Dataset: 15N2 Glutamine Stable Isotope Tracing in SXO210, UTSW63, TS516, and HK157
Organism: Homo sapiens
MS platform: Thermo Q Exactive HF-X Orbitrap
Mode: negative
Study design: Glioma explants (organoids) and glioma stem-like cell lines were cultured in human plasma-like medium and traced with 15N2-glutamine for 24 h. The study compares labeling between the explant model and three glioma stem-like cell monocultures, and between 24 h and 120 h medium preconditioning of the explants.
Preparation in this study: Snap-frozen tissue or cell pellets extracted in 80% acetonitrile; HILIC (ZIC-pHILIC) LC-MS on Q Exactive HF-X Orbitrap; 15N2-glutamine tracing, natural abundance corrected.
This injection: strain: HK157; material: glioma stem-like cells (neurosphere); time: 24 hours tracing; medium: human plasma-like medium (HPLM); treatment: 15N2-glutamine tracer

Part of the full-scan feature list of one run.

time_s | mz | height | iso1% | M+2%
164 | 77.969 | 7.6e4 | - | -
164 | 136.012 | 5.4e4 | - | -
164 | 235.984 | 4.1e4 | - | -
166 | 168.985 | 1.9e5 | - | -
166 | 204.913 | 1.6e5 | - | -
166 | 384.990 | 7.6e4 | - | -
166 | 105.920 | 7.4e4 | - | -
166 | 194.020 | 4.7e4 | - | -
166 | 246.890 | 4.4e4 | - | -
166 | 134.925 | 4.1e4 | - | -
167 | 101.042 | 6.7e4 | - | -
167 | 168.997 | 6.0e4 | - | -
167 | 215.021 | 5.5e4 | - | -
167 | 116.962 | 5.4e4 | - | -
167 | 174.964 | 4.5e4 | - | -
168 | 94.997 | 1.8e5 | - | -
168 | 94.925 | 9.6e4 | - | -
168 | 252.016 | 9.4e4 | - | -
168 | 196.900 | 6.8e4 | - | -
168 | 186.991 | 5.1e4 | - | -
168 | 391.005 | 4.6e4 | - | -
168 | 305.215 | 4.4e4 | - | -
169 | 166.016 | 7.3e4 | - | -
169 | 349.022 | 6.0e4 | - | -
169 | 150.056 | 5.1e4 | - | -
169 | 71.014 | 4.5e4 | - | -
169 | 214.145 | 4.2e4 | - | -
169 | 179.056 | 4.0e4 | - | -
170 | 168.066 | 2.1e5 | 14 | -
170 | 92.928 | 1.6e5 | - | -
170 | 223.098 | 5.3e4 | - | -
171 | 115.040 | 2.7e5 | - | -
171 | 168.986 | 1.7e5 | - | -
171 | 384.829 | 1.3e5 | - | -
171 | 211.028 | 6.4e4 | - | -
171 | 222.976 | 4.6e4 | - | -
171 | 154.966 | 4.4e4 | - | -
173 | 124.997 | 1.7e5 | - | -
173 | 224.851 | 9.5e4 | - | -
173 | 135.921 | 8.7e4 | - | -
173 | 100.985 | 7.0e4 | - | -
173 | 238.901 | 5.0e4 | - | -
174 | 229.042 | 7.3e4 | - | -
174 | 113.024 | 7.1e4 | - | -
174 | 185.998 | 4.9e4 | - | -
174 | 174.921 | 4.3e4 | - | -
175 | 160.969 | 4.7e4 | - | -
175 | 114.010 | 4.1e4 | - | -
176 | 138.019 | 1.0e5 | - | -
176 | 270.935 | 1.0e5 | - | -
176 | 258.921 | 7.7e4 | - | -
176 | 185.056 | 5.7e4 | - | -
176 | 190.895 | 5.2e4 | - | -
176 | 375.031 | 4.9e4 | - | -
176 | 233.924 | 4.7e4 | - | -
176 | 162.960 | 4.7e4 | - | -
177 | 72.993 | 7.3e5 | - | -
177 | 168.948 | 2.3e5 | - | -
177 | 124.973 | 2.1e5 | - | -
177 | 184.964 | 5.5e4 | - | -
177 | 192.903 | 4.8e4 | - | -
178 | 160.015 | 2.2e5 | - | -
178 | 96.985 | 8.6e4 | - | -
178 | 524.299 | 5.2e4 | - | -
178 | 208.000 | 4.2e4 | - | -
178 | 287.006 | 4.2e4 | - | -
180 | 169.030 | 2.4e5 | - | -
180 | 125.025 | 2.3e5 | - | -
180 | 94.998 | 2.0e5 | - | -
180 | 134.996 | 8.0e4 | - | -
180 | 160.512 | 6.2e4 | - | -
181 | 137.940 | 7.6e5 | - | -
181 | 277.184 | 6.8e4 | - | -
181 | 101.079 | 6.3e4 | - | -
181 | 185.006 | 5.2e4 | - | -
181 | 186.041 | 4.9e4 | - | -
181 | 109.025 | 4.2e4 | - | -
182 | 311.168 | 4.1e5 | - | -
182 | 134.973 | 3.8e5 | 10 | -
182 | 232.924 | 2.7e5 | - | -
182 | 152.986 | 2.7e5 | - | -
182 | 192.957 | 2.5e5 | - | -
182 | 169.015 | 1.8e5 | - | -
182 | 99.006 | 1.5e5 | - | -
182 | 174.954 | 1.4e5 | - | -
182 | 139.938 | 1.3e5 | - | -
182 | 127.003 | 9.3e4 | - | -
182 | 299.026 | 8.5e4 | - | -
182 | 327.181 | 8.4e4 | - | -
182 | 185.082 | 7.2e4 | - | -
182 | 244.906 | 6.9e4 | - | -
182 | 220.944 | 6.9e4 | - | -
182 | 183.013 | 5.8e4 | - | -
182 | 173.516 | 5.7e4 | - | -
182 | 291.200 | 5.6e4 | - | -
182 | 192.088 | 4.7e4 | - | -
182 | 90.010 | 4.5e4 | - | -
182 | 141.020 | 4.2e4 | - | -
183 | 176.983 | 5.7e5 | - | -
183 | 168.985 | 2.0e5 | - | -
183 | 210.913 | 1.9e5 | - | -
183 | 136.943 | 1.5e5 | - | -
183 | 224.851 | 1.0e5 | - | -
183 | 200.912 | 7.8e4 | - | -
183 | 215.033 | 7.7e4 | - | -
183 | 239.059 | 5.8e4 | - | -
183 | 116.959 | 4.6e4 | - | -
183 | 160.935 | 4.4e4 | - | -
183 | 132.946 | 4.2e4 | - | -
184 | 116.972 | 9.0e4 | - | -
184 | 212.078 | 6.1e4 | - | -
184 | 185.058 | 5.5e4 | - | -
185 | 213.018 | 8.9e4 | - | -
185 | 143.991 | 5.7e4 | - | -
185 | 142.004 | 4.6e4 | - | -
185 | 160.999 | 4.4e4 | - | -
187 | 94.964 | 1.8e5 | - | -
187 | 384.985 | 9.6e4 | - | -
187 | 156.005 | 8.1e4 | - | -
187 | 136.948 | 6.7e4 | - | -
187 | 101.042 | 5.3e4 | - | -
187 | 887.565 | 4.1e4 | - | -
188 | 168.999 | 1.0e5 | - | -
188 | 109.006 | 9.6e4 | - | -
188 | 185.998 | 7.8e4 | - | -
188 | 229.113 | 5.9e4 | - | -
188 | 77.014 | 5.0e4 | - | -
189 | 190.016 | 1.5e5 | - | -
189 | 85.004 | 8.8e4 | - | -
189 | 137.991 | 8.3e4 | - | -
189 | 292.891 | 7.9e4 | - | -
189 | 194.937 | 7.8e4 | - | -
189 | 130.957 | 6.2e4 | - | -
189 | 161.018 | 5.5e4 | - | -
189 | 143.035 | 5.4e4 | - | -
189 | 110.899 | 5.3e4 | - | -
189 | 168.977 | 4.8e4 | - | -
189 | 213.186 | 4.2e4 | - | -
189 | 157.006 | 4.1e4 | - | -
189 | 115.920 | 4.0e4 | - | -
190 | 154.947 | 4.5e5 | - | -
190 | 138.987 | 2.8e5 | - | -
190 | 198.954 | 1.7e5 | - | -
190 | 194.940 | 1.5e5 | - | -
190 | 254.961 | 1.1e5 | - | -
190 | 139.978 | 5.9e4 | - | -
190 | 283.048 | 5.9e4 | - | -
190 | 314.928 | 5.6e4 | - | -
190 | 188.939 | 5.4e4 | - | -
190 | 83.025 | 5.3e4 | - | -
190 | 271.105 | 4.6e4 | - | -
190 | 233.041 | 4.5e4 | - | -
190 | 223.020 | 4.3e4 | - | -
191 | 100.004 | 2.4e5 | - | -
191 | 173.957 | 2.0e5 | - | -
191 | 236.096 | 9.2e4 | - | -
191 | 292.917 | 4.8e4 | - | -
191 | 159.066 | 4.6e4 | - | -
191 | 158.127 | 4.3e4 | - | -
192 | 196.065 | 2.6e5 | - | -
192 | 133.004 | 1.3e5 | - | -
192 | 214.939 | 8.7e4 | - | -
192 | 178.963 | 6.3e4 | - | -
192 | 340.203 | 4.4e4 | - | -
194 | 184.938 | 9.4e4 | - | -
194 | 198.965 | 6.6e4 | - | -
194 | 309.170 | 6.5e4 | - | -
194 | 246.057 | 6.3e4 | - | -
194 | 236.105 | 5.5e4 | - | -
194 | 262.872 | 4.9e4 | - | -
194 | 154.936 | 4.7e4 | - | -
194 | 141.048 | 4.2e4 | - | -
194 | 94.005 | 4.1e4 | - | -
195 | 126.002 | 5.5e5 | - | -
195 | 125.002 | 9.6e4 | - | -
195 | 254.906 | 7.0e4 | - | -
195 | 78.967 | 5.5e4 | - | -
195 | 165.007 | 5.0e4 | - | -
195 | 273.076 | 4.9e4 | - | -
196 | 96.977 | 2.9e5 | - | -
196 | 160.015 | 2.0e5 | - | -
196 | 168.993 | 1.1e5 | - | -
197 | 168.948 | 2.4e5 | - | -
197 | 125.996 | 8.7e4 | - | -
197 | 246.890 | 4.5e4 | - | -
198 | 87.020 | 1.0e5 | - | -
198 | 231.974 | 9.9e4 | - | -
198 | 157.989 | 9.7e4 | - | -
198 | 126.009 | 6.8e4 | - | -
198 | 206.011 | 4.7e4 | - | -
198 | 151.040 | 4.7e4 | - | -
198 | 131.035 | 4.2e4 | - | -
200 | 137.018 | 2.8e5 | - | -
200 | 125.024 | 2.1e5 | - | -
200 | 94.963 | 1.6e5 | - | -
200 | 171.066 | 1.1e5 | - | -
200 | 135.031 | 9.4e4 | - | -
200 | 241.217 | 6.3e4 | - | -
200 | 204.981 | 5.9e4 | - | -
200 | 225.007 | 5.1e4 | - | -
